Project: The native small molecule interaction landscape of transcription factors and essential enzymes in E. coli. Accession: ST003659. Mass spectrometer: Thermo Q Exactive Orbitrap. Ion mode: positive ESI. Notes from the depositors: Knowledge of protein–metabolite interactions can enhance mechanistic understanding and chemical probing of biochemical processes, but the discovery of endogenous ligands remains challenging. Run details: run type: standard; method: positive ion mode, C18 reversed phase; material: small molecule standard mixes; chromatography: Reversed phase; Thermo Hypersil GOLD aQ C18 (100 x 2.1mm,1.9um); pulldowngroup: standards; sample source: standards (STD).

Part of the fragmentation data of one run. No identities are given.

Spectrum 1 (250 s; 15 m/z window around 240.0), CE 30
MEDIUM (5–30 %): 57.071	58.066	72.938	111.044	153.054	180.888	208.883	224.898 | STRONG (> 30 %): 209.117	226.893

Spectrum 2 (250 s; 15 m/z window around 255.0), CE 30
MEDIUM (5–30 %): 57.071	111.044	153.054	159.080	191.106	210.120	251.126	253.160 | STRONG (> 30 %): 209.117	237.112

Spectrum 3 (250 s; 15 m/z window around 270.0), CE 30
MEDIUM (5–30 %): 97.065	157.065	159.116	179.106	218.868 | STRONG (> 30 %): 57.071	133.065	159.080	235.169	253.158

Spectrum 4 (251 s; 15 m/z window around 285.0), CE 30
MEDIUM (5–30 %): 69.070 | STRONG (> 30 %): 51.941	57.071	95.086	208.883	218.868	226.893	236.878	278.183	283.262

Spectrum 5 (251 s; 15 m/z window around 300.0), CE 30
MEDIUM (5–30 %): 95.086	221.117	254.888	268.904 | STRONG (> 30 %): 57.071	209.117	218.868	226.893	237.112	299.160

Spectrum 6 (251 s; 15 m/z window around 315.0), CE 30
WEAK (≤ 5 %): 239.076	246.013	255.122 | MEDIUM (5–30 %): 87.100	209.117	237.112 | STRONG (> 30 %): 58.066	86.097

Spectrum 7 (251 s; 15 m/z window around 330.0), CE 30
MEDIUM (5–30 %): 75.027	292.095 | STRONG (> 30 %): 58.066	86.097	93.037	98.985	233.190	320.091	323.097	325.292

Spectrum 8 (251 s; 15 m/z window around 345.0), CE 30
MEDIUM (5–30 %): 57.071	58.066	69.071	75.027	81.070	342.262 | STRONG (> 30 %): 77.042	91.058	93.037	329.323

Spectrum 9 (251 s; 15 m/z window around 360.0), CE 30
MEDIUM (5–30 %): 123.081 | STRONG (> 30 %): 57.071	81.070	93.037	95.086	226.894	266.982	281.047	309.043	327.051

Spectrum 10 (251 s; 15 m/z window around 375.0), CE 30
MEDIUM (5–30 %): 57.071	271.078	293.046	306.122	311.057	349.109	367.118 | STRONG (> 30 %): 287.109	305.119	319.135

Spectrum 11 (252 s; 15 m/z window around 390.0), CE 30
MEDIUM (5–30 %): 71.086	81.070	95.086	109.102	281.048	309.043	327.051 | STRONG (> 30 %): 57.071	149.023	383.114

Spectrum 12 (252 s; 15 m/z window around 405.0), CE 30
STRONG (> 30 %): 51.941	57.071	72.081	123.081	281.047	327.052	330.189	383.115	384.118	389.105
